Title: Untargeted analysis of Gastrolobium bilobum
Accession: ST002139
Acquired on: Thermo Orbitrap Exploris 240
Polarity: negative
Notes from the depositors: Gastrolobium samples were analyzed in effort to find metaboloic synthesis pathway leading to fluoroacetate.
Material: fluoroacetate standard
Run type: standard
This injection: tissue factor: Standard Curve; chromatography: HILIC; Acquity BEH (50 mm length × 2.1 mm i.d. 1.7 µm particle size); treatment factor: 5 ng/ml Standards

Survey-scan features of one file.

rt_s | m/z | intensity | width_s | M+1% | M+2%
2 | 91.0036 | 3.1e7 | 1 | - | -
2 | 116.9285 | 5.2e5 | 2 | - | -
3 | 91.0036 | 3.1e7 | 1 | - | -
3 | 100.9336 | 5.0e6 | 1 | - | -
4 | 91.0036 | 3.0e7 | 1 | - | -
4 | 145.9236 | 6.2e5 | 2 | - | -
4 | 116.9285 | 4.9e5 | 1 | - | -
4 | 144.9235 | 5.1e6 | 2 | - | -
4 | 100.9336 | 5.1e6 | 2 | - | -
5 | 116.9285 | 5.2e5 | 1 | - | -
5 | 61.9884 | 1.9e6 | 1 | - | -
5 | 91.0036 | 3.1e7 | 1 | 2 | -
5 | 145.9236 | 6.3e5 | 3 | - | -
6 | 91.0036 | 3.1e7 | 1 | 2 | -
6 | 116.9285 | 5.4e5 | 2 | - | -
7 | 92.0070 | 7.5e5 | 1 | - | -
7 | 91.0036 | 3.2e7 | 1 | - | -
8 | 91.0036 | 3.1e7 | 0 | - | -
8 | 116.9285 | 4.9e5 | 1 | - | -
9 | 146.9660 | 4.2e6 | 1 | - | -
9 | 197.9632 | 6.3e5 | 1 | - | -
9 | 173.9262 | 3.8e5 | 1 | - | -
9 | 248.9604 | 3.0e5 | 1 | - | -
9 | 527.4470 | 3.4e6 | 1 | 39 | 7
9 | 587.3821 | 4.8e6 | 1 | 36 | 9
9 | 61.9884 | 3.8e6 | 4 | - | -
9 | 586.3743 | 8.0e5 | 1 | - | -
9 | 116.9285 | 6.1e5 | 1 | - | -
9 | 117.0193 | 4.2e5 | 3 | - | -
9 | 543.4420 | 3.6e5 | 1 | 38 | -
9 | 194.9058 | 1.1e6 | 2 | - | -
9 | 129.9758 | 1.0e6 | 1 | - | -
9 | 172.9579 | 7.6e5 | 1 | - | -
9 | 98.9391 | 6.6e5 | 1 | - | -
9 | 218.9634 | 6.4e5 | 1 | - | -
9 | 507.1215 | 5.7e5 | 1 | 38 | 27
9 | 553.2889 | 2.6e5 | 1 | 31 | -
9 | 91.0036 | 2.8e7 | 1 | - | -
9 | 233.1546 | 2.7e6 | 1 | 14 | -
9 | 101.9337 | 1.5e6 | 1 | - | -
9 | 487.3793 | 8.5e5 | 1 | 27 | -
9 | 115.9207 | 6.6e5 | 1 | - | -
9 | 250.1449 | 5.2e5 | 1 | 16 | -
9 | 273.8911 | 4.8e5 | 2 | - | -
9 | 220.1469 | 3.6e5 | 1 | - | -
10 | 100.9336 | 1.4e7 | 3 | 0 | 3
10 | 144.9235 | 1.2e7 | 4 | 1 | 1
10 | 112.9856 | 4.6e6 | 3 | 2 | 1
10 | 545.2989 | 3.0e5 | 1 | 41 | -
10 | 365.2156 | 1.2e7 | 1 | 22 | 4
10 | 381.2106 | 3.2e6 | 1 | 22 | -
10 | 145.9236 | 1.4e6 | 3 | 12 | -
10 | 603.3771 | 1.3e6 | 1 | 37 | 10
10 | 495.3694 | 3.7e5 | 1 | 26 | -
10 | 540.2718 | 2.8e5 | 1 | 28 | -
10 | 567.3910 | 5.6e6 | 1 | 37 | 8
10 | 583.3860 | 1.2e6 | 1 | 33 | 12
10 | 239.1289 | 1.1e6 | 1 | 13 | -
10 | 382.3327 | 6.5e5 | 1 | 24 | -
10 | 195.1390 | 4.1e5 | 1 | - | -
10 | 346.1773 | 3.5e5 | 1 | 17 | -
10 | 556.4584 | 3.2e5 | 1 | 30 | -
10 | 383.1904 | 3.1e5 | 1 | - | -
10 | 564.3439 | 2.8e5 | 1 | 27 | -
10 | 242.1762 | 1.7e6 | 1 | 17 | -
10 | 580.3392 | 7.2e5 | 1 | 37 | -
10 | 98.9391 | 7.2e5 | 2 | - | -
10 | 311.1687 | 5.1e5 | 2 | 24 | -
10 | 233.1586 | 4.9e5 | 1 | - | -
10 | 395.2440 | 4.7e5 | 1 | 26 | -
10 | 223.1340 | 4.2e5 | 1 | - | -
10 | 596.3340 | 3.5e5 | 1 | 29 | -
10 | 537.2938 | 3.1e5 | 1 | 26 | -
10 | 297.1530 | 3.0e5 | 1 | - | -
10 | 530.0859 | 2.7e5 | 1 | - | -
10 | 528.0875 | 2.7e5 | 1 | - | -
10 | 61.9884 | 1.8e7 | 1 | - | -
10 | 547.0160 | 5.4e6 | 1 | 24 | 46
10 | 545.0180 | 2.9e6 | 1 | 23 | -
10 | 383.2265 | 2.3e6 | 1 | 24 | -
10 | 101.9337 | 1.6e6 | 1 | - | -
10 | 115.9207 | 7.0e5 | 2 | 10 | -
10 | 142.9290 | 6.3e5 | 4 | - | -
10 | 410.2913 | 4.9e5 | 1 | - | -
10 | 473.2827 | 4.5e5 | 1 | - | -
10 | 325.1843 | 4.2e5 | 2 | 23 | -
10 | 269.1396 | 3.8e5 | 1 | - | -
10 | 117.9287 | 3.0e5 | 2 | 14 | -
10 | 99.9258 | 2.9e5 | 2 | - | -
10 | 116.9285 | 2.5e6 | 2 | - | -
10 | 536.9870 | 5.6e5 | 1 | 25 | 67
10 | 395.2915 | 5.2e5 | 1 | 24 | -
10 | 685.2606 | 4.4e5 | 1 | 37 | -
10 | 683.2621 | 3.3e5 | 1 | 50 | -
10 | 564.0060 | 2.6e5 | 1 | 29 | 54
10 | 414.3226 | 4.5e6 | 1 | - | -
10 | 430.3176 | 1.6e6 | 2 | - | -
10 | 404.2939 | 1.2e6 | 1 | 22 | 29
10 | 397.3073 | 1.0e6 | 1 | 23 | -
10 | 443.3128 | 9.5e5 | 1 | 23 | -
10 | 460.3029 | 7.7e5 | 1 | 24 | -
10 | 398.3276 | 6.6e5 | 1 | - | -
10 | 388.2988 | 6.0e5 | 1 | 27 | 31
10 | 427.2812 | 4.9e5 | 1 | 25 | -
10 | 433.2840 | 4.4e5 | 1 | - | -
11 | 431.3118 | 1.6e6 | 1 | 26 | -
11 | 118.9242 | 2.9e5 | 4 | - | -
11 | 420.2890 | 2.8e5 | 2 | - | -
11 | 386.2921 | 2.7e5 | 1 | - | -
11 | 91.0036 | 2.9e7 | 1 | - | -
11 | 428.3018 | 2.6e6 | 1 | - | -
11 | 418.2732 | 6.2e5 | 1 | 36 | 30
11 | 232.9313 | 4.3e5 | 4 | - | -
11 | 412.3069 | 1.3e6 | 1 | 23 | -
11 | 445.2918 | 1.3e6 | 1 | 24 | -
11 | 429.2997 | 7.0e5 | 1 | 24 | -
11 | 187.9418 | 5.4e5 | 8 | - | -
11 | 138.0197 | 4.5e5 | 1 | - | -
11 | 385.2346 | 2.6e5 | 1 | - | -
11 | 431.1705 | 1.0e6 | 1 | 28 | -
11 | 501.2688 | 7.4e5 | 1 | 25 | -
11 | 421.1418 | 2.9e5 | 1 | 27 | 34
11 | 400.2708 | 2.7e5 | 1 | - | -
11 | 367.2313 | 5.5e6 | 1 | 21 | 4
11 | 431.1847 | 4.3e6 | 1 | 24 | 4
11 | 193.0870 | 1.4e6 | 1 | 11 | -
11 | 421.1565 | 7.1e5 | 1 | 22 | 28
11 | 430.2271 | 6.4e5 | 1 | 21 | -
11 | 309.1710 | 5.6e5 | 1 | 17 | -
11 | 305.1759 | 3.9e5 | 1 | 20 | -
11 | 418.2194 | 3.5e5 | 1 | - | -
11 | 403.2084 | 2.9e5 | 1 | 22 | 42
11 | 293.1761 | 1.9e6 | 1 | 15 | -
11 | 448.1750 | 1.7e6 | 1 | 22 | -
11 | 291.1603 | 1.1e6 | 1 | - | -
11 | 446.3125 | 1.0e6 | 1 | - | -
11 | 432.3335 | 8.5e5 | 1 | - | -
11 | 476.2979 | 6.6e5 | 1 | 15 | -
11 | 449.3237 | 6.1e5 | 1 | 21 | -
11 | 416.3384 | 5.8e5 | 1 | 30 | -
11 | 183.0047 | 5.0e5 | 1 | - | -
11 | 433.3284 | 3.7e5 | 1 | 28 | -
11 | 200.1041 | 3.4e5 | 1 | - | -
11 | 173.0931 | 2.2e6 | 1 | 11 | -
11 | 447.3071 | 9.0e5 | 2 | 24 | -
11 | 265.1480 | 7.7e5 | 1 | 10 | -
11 | 274.1773 | 6.5e5 | 1 | - | -
11 | 165.0557 | 5.3e5 | 1 | 13 | -
11 | 320.1827 | 5.2e5 | 1 | 15 | -
11 | 337.1732 | 3.4e5 | 1 | 17 | -
11 | 436.2836 | 3.1e5 | 1 | 26 | 32
12 | 463.3025 | 9.6e5 | 1 | 28 | -
12 | 219.0986 | 6.1e5 | 1 | - | -
12 | 99.0200 | 3.1e5 | 1 | - | -
12 | 339.2653 | 1.4e7 | 1 | 21 | 2
12 | 402.2610 | 4.6e6 | 1 | 21 | 3
12 | 375.2421 | 7.9e5 | 1 | 23 | 31
12 | 211.0612 | 2.9e5 | 1 | - | -
12 | 407.2531 | 2.8e5 | 1 | 31 | -
12 | 466.1718 | 2.7e5 | 1 | 33 | -
12 | 101.9337 | 8.9e5 | 3 | - | -
12 | 439.1905 | 5.2e5 | 1 | 37 | -
12 | 91.0036 | 3.0e7 | 1 | 3 | -
12 | 483.1023 | 1.1e6 | 1 | 23 | 93
12 | 116.9285 | 5.3e5 | 1 | - | -
12 | 227.1288 | 2.7e5 | 1 | - | -
12 | 459.2800 | 5.0e6 | 1 | 27 | 5
12 | 522.2755 | 9.1e5 | 1 | 29 | 6
12 | 216.0989 | 3.1e5 | 1 | - | -
12 | 495.2568 | 2.8e5 | 1 | 33 | 36
13 | 225.0170 | 3.0e5 | 1 | - | -
13 | 472.2487 | 3.5e5 | 1 | 25 | -
14 | 339.1999 | 1.1e6 | 1 | 18 | 7
14 | 136.8917 | 5.0e5 | 3 | - | -
14 | 325.1844 | 2.2e6 | 1 | 18 | 3
14 | 134.8947 | 1.5e6 | 3 | - | -
14 | 229.1445 | 2.8e5 | 1 | 16 | -
14 | 242.1762 | 3.1e6 | 1 | 13 | -
14 | 311.1687 | 2.3e6 | 1 | 19 | 5
14 | 339.1783 | 3.3e5 | 1 | 13 | -
14 | 297.1530 | 8.6e5 | 1 | 16 | 6
14 | 254.1762 | 3.5e5 | 1 | 21 | -
14 | 228.1605 | 3.7e6 | 1 | 13 | -
14 | 269.1395 | 1.2e6 | 1 | 14 | -
14 | 225.1496 | 8.2e5 | 1 | 16 | -
14 | 323.1823 | 8.1e5 | 1 | 16 | -
14 | 272.1868 | 3.4e5 | 1 | 16 | -
14 | 291.1560 | 2.9e5 | 1 | - | -
14 | 296.1635 | 2.6e5 | 1 | 14 | 52
15 | 201.1133 | 3.2e5 | 1 | 14 | -
15 | 91.0036 | 3.1e7 | 1 | - | -
15 | 256.1126 | 6.3e5 | 1 | 11 | -
15 | 187.0976 | 5.2e5 | 1 | - | -
15 | 214.1449 | 7.1e5 | 1 | 12 | -
15 | 325.1294 | 6.6e5 | 1 | 16 | -
15 | 211.1340 | 5.1e5 | 1 | 18 | -
15 | 249.1530 | 2.5e6 | 1 | 13 | 5
15 | 173.0819 | 4.0e5 | 1 | - | -
15 | 283.0824 | 2.6e5 | 1 | - | -
15 | 91.0036 | 3.0e7 | 0 | - | -
15 | 255.1286 | 1.2e7 | 1 | 11 | 4
15 | 421.1869 | 1.9e6 | 1 | 25 | 4
15 | 371.1712 | 5.8e5 | 1 | 18 | -
15 | 438.1770 | 4.5e5 | 1 | 24 | -
15 | 291.1054 | 3.0e5 | 0 | - | -
15 | 193.0904 | 1.6e7 | 1 | 8 | 5
15 | 318.1242 | 3.2e6 | 1 | 11 | 4
15 | 115.0037 | 2.5e6 | 0 | 5 | -
15 | 394.1732 | 8.9e5 | 1 | 17 | -
15 | 331.1777 | 8.5e5 | 1 | 19 | -
15 | 269.1313 | 4.8e5 | 1 | - | -
15 | 380.0240 | 3.8e5 | 0 | - | -
15 | 293.0156 | 2.9e5 | 0 | - | -
15 | 278.0680 | 5.4e5 | 1 | - | -
15 | 197.8080 | 3.3e5 | 1 | - | -
16 | 61.9884 | 4.7e6 | 1 | - | -
16 | 241.8990 | 4.0e5 | 1 | - | -
16 | 248.9218 | 1.3e6 | 1 | - | -
16 | 214.8800 | 6.0e5 | 1 | - | -
16 | 187.8610 | 5.0e5 | 1 | - | -
16 | 124.9840 | 4.1e5 | 1 | - | -
16 | 337.1982 | 3.3e5 | 1 | - | -
16 | 245.8948 | 3.3e5 | 1 | - | -
16 | 189.8580 | 3.2e5 | 1 | - | -
16 | 243.8993 | 9.3e5 | 1 | - | -
16 | 199.9813 | 2.6e5 | 1 | - | -
16 | 146.9660 | 2.4e6 | 2 | - | -
16 | 116.9285 | 7.3e5 | 1 | - | -
17 | 61.9884 | 2.7e6 | 3 | - | -
17 | 167.8367 | 3.3e5 | 2 | - | -
17 | 101.9337 | 5.4e5 | 1 | - | -
17 | 169.8340 | 4.4e5 | 2 | - | -
17 | 116.9285 | 7.3e5 | 1 | - | -
17 | 182.9886 | 8.6e5 | 10 | - | -
17 | 228.9941 | 3.8e5 | 10 | - | -
18 | 91.0036 | 3.1e7 | 1 | - | -
18 | 144.9234 | 5.9e6 | 3 | 1 | 3
18 | 100.9336 | 5.9e6 | 3 | - | -
18 | 101.9337 | 7.2e5 | 1 | 7 | -
18 | 136.8917 | 4.6e5 | 2 | - | -
18 | 98.9391 | 3.1e5 | 2 | - | -
18 | 134.8947 | 1.3e6 | 9 | - | -
18 | 115.9207 | 3.1e5 | 9 | - | -
18 | 229.9010 | 4.6e5 | 13 | - | -
18 | 145.9236 | 7.2e5 | 2 | - | -
18 | 312.8362 | 3.3e5 | 3 | - | -
19 | 142.9290 | 3.1e5 | 6 | - | -
19 | 91.0036 | 3.1e7 | 1 | - | -
19 | 112.9856 | 1.6e6 | 1 | - | -
19 | 116.9286 | 5.0e5 | 1 | - | -
19 | 100.9336 | 5.1e6 | 1 | - | -
19 | 92.0070 | 7.2e5 | 2 | - | -
20 | 112.9856 | 1.6e6 | 9 | - | -
20 | 93.0079 | 3.1e5 | 2 | - | -
20 | 311.1687 | 2.8e5 | 4 | 24 | -
20 | 61.9884 | 2.1e6 | 1 | - | -
21 | 115.0037 | 8.2e5 | 1 | 5 | -
21 | 165.0193 | 7.5e5 | 1 | 10 | -
21 | 61.9884 | 3.6e6 | 1 | - | -
22 | 92.0070 | 7.7e5 | 3 | - | -
22 | 146.9660 | 2.5e6 | 2 | - | -
22 | 124.9840 | 6.1e5 | 1 | - | -
22 | 231.9427 | 4.0e5 | 5 | - | -
22 | 116.9285 | 3.9e5 | 1 | - | -
22 | 265.9120 | 3.7e5 | 2 | 10 | -
22 | 61.9884 | 4.7e6 | 5 | - | -
22 | 248.9218 | 1.5e6 | 4 | - | -
22 | 161.9136 | 9.0e5 | 4 | - | -
22 | 245.8948 | 5.1e5 | 4 | - | -
22 | 257.8192 | 2.9e5 | 2 | - | -
22 | 243.8993 | 1.4e6 | 4 | - | -
22 | 183.0371 | 3.9e5 | 4 | - | -
23 | 91.0036 | 3.3e7 | 2 | - | -
23 | 116.9285 | 4.6e5 | 1 | - | -
23 | 93.0078 | 3.3e5 | 1 | - | -
23 | 92.0070 | 7.8e5 | 1 | - | -
23 | 116.9285 | 4.7e5 | 1 | - | -
24 | 193.0904 | 1.6e6 | 1 | 10 | 4
24 | 116.9285 | 4.8e5 | 2 | - | -
24 | 91.0036 | 3.2e7 | 1 | - | -
25 | 144.9235 | 3.8e6 | 3 | - | -
25 | 101.9337 | 4.9e5 | 1 | - | -
25 | 116.9285 | 5.3e5 | 1 | - | -
26 | 101.9337 | 5.0e5 | 1 | - | -
26 | 91.0036 | 3.1e7 | 2 | - | -
26 | 61.9884 | 2.3e6 | 2 | - | -
27 | 145.9236 | 4.9e5 | 5 | - | -
27 | 92.0070 | 7.5e5 | 1 | - | -
27 | 100.9336 | 4.4e6 | 5 | - | -
27 | 144.9234 | 4.2e6 | 2 | - | -
28 | 101.9337 | 5.5e5 | 2 | - | -
28 | 100.9336 | 4.5e6 | 1 | - | -
28 | 116.9285 | 6.2e5 | 1 | - | -
28 | 145.9236 | 5.5e5 | 1 | - | -
29 | 144.9234 | 4.8e6 | 5 | - | -
29 | 100.9336 | 4.9e6 | 3 | - | -
29 | 145.9236 | 6.0e5 | 2 | - | -
29 | 116.9285 | 6.7e5 | 2 | - | -
30 | 91.0036 | 3.1e7 | 2 | 2 | -
30 | 145.9236 | 5.5e5 | 1 | - | -
31 | 91.0036 | 3.0e7 | 1 | - | -
31 | 145.9236 | 5.6e5 | 1 | - | -
31 | 91.0036 | 3.1e7 | 1 | - | -
32 | 100.9336 | 4.5e6 | 1 | - | -
32 | 92.0070 | 7.6e5 | 3 | - | -
33 | 101.9337 | 5.6e5 | 11 | - | -
33 | 116.9285 | 5.9e5 | 1 | - | -
33 | 91.0036 | 3.1e7 | 1 | - | -
34 | 145.9236 | 5.4e5 | 3 | - | -
34 | 100.9336 | 4.5e6 | 1 | - | -
34 | 116.9285 | 5.6e5 | 1 | - | -
34 | 91.0036 | 3.0e7 | 2 | - | -
35 | 145.9236 | 5.3e5 | 1 | - | -
35 | 116.9285 | 5.5e5 | 1 | - | -
35 | 145.9236 | 4.8e5 | 1 | - | -
36 | 144.9235 | 4.3e6 | 10 | - | -
36 | 134.8947 | 8.1e5 | 2 | - | -
37 | 100.9336 | 4.4e6 | 2 | - | -
37 | 112.9856 | 1.7e6 | 21 | - | -
37 | 91.0036 | 3.1e7 | 2 | 2 | -
37 | 116.9285 | 5.6e5 | 1 | - | -
38 | 145.9236 | 5.1e5 | 2 | - | -
38 | 91.0036 | 3.2e7 | 2 | - | -
38 | 116.9285 | 5.4e5 | 1 | - | -
38 | 93.0079 | 3.2e5 | 3 | - | -
39 | 100.9336 | 4.3e6 | 1 | - | -
39 | 134.8947 | 8.1e5 | 2 | - | -
40 | 92.0070 | 7.4e5 | 2 | - | -
40 | 146.9660 | 1.3e6 | 4 | - | -
40 | 145.9236 | 5.0e5 | 2 | - | -
41 | 134.8947 | 7.5e5 | 2 | - | -
41 | 100.9336 | 4.3e6 | 1 | - | -
41 | 91.0036 | 3.1e7 | 1 | 2 | -
42 | 116.9285 | 5.2e5 | 1 | - | -
42 | 145.9236 | 4.6e5 | 1 | - | -
42 | 91.0036 | 3.0e7 | 2 | - | -
43 | 145.9236 | 4.7e5 | 1 | - | -
43 | 92.0070 | 6.8e5 | 1 | - | -
44 | 101.9337 | 5.1e5 | 2 | - | -
44 | 116.9285 | 5.0e5 | 2 | - | -
45 | 100.9336 | 4.2e6 | 2 | - | -
45 | 61.9884 | 1.9e6 | 2 | - | -
45 | 93.0079 | 3.3e5 | 1 | - | -
45 | 92.0070 | 7.7e5 | 2 | - | -
46 | 101.9337 | 4.9e5 | 3 | - | -
46 | 91.0036 | 3.1e7 | 2 | 2 | -
46 | 145.9236 | 4.9e5 | 1 | - | -
46 | 144.9235 | 4.1e6 | 3 | - | -
46 | 146.9660 | 1.5e6 | 6 | - | -
46 | 134.8947 | 7.8e5 | 4 | - | -
47 | 116.9285 | 4.9e5 | 1 | - | -
47 | 100.9336 | 4.1e6 | 1 | - | -
47 | 92.0070 | 7.2e5 | 2 | - | -
47 | 146.9660 | 1.5e6 | 1 | - | -
48 | 116.9285 | 4.8e5 | 1 | - | -
48 | 91.0036 | 3.1e7 | 1 | - | -
49 | 146.9660 | 1.4e6 | 1 | - | -
49 | 144.9235 | 4.0e6 | 4 | - | -
49 | 91.0036 | 3.1e7 | 1 | 2 | 1
49 | 146.9660 | 1.5e6 | 5 | - | -
50 | 91.0036 | 3.0e7 | 1 | - | -
50 | 116.9285 | 4.8e5 | 2 | - | -
50 | 145.9236 | 4.9e5 | 2 | - | -
51 | 92.0069 | 7.1e5 | 1 | - | -
51 | 144.9235 | 4.0e6 | 1 | - | -
51 | 61.9884 | 1.9e6 | 1 | - | -
51 | 92.0070 | 7.3e5 | 2 | - | -
51 | 101.9337 | 5.0e5 | 2 | - | -
52 | 116.9285 | 4.4e5 | 1 | - | -
53 | 91.0036 | 3.1e7 | 1 | - | -
53 | 145.9236 | 4.8e5 | 1 | - | -
53 | 355.1583 | 2.8e5 | 46 | - | -
53 | 89.0244 | 3.9e5 | 3 | - | -
53 | 134.8947 | 7.2e5 | 3 | - | -
54 | 92.0070 | 7.2e5 | 2 | - | -
54 | 93.0079 | 3.1e5 | 2 | - | -
54 | 61.9884 | 1.9e6 | 3 | - | -
55 | 146.9660 | 1.5e6 | 3 | - | -
55 | 89.0244 | 6.6e5 | 2 | 5 | -
55 | 101.9337 | 5.1e5 | 5 | - | -
56 | 100.9336 | 4.2e6 | 6 | - | -
56 | 188.9497 | 2.7e5 | 6 | - | -
56 | 145.9236 | 4.9e5 | 2 | - | -
56 | 91.0036 | 3.1e7 | 1 | 2 | -
56 | 116.9285 | 4.6e5 | 3 | - | -
56 | 61.9884 | 1.9e6 | 2 | - | -
56 | 134.8947 | 7.3e5 | 5 | - | -
56 | 89.0244 | 6.1e5 | 1 | - | -
57 | 89.0244 | 5.6e5 | 1 | 4 | 5
57 | 116.9285 | 5.0e5 | 1 | - | -
57 | 91.0036 | 3.1e7 | 1 | 2 | -
57 | 61.9884 | 1.9e6 | 3 | - | -
57 | 383.1896 | 2.6e5 | 42 | - | -
58 | 91.0036 | 3.1e7 | 1 | - | -
58 | 101.9337 | 4.6e5 | 1 | - | -
59 | 91.0036 | 3.1e7 | 1 | - | -
59 | 116.9285 | 4.7e5 | 2 | - | -
59 | 89.0244 | 4.3e5 | 1 | - | -
59 | 117.0193 | 3.7e5 | 2 | 6 | -
59 | 216.9445 | 3.4e5 | 4 | - | -
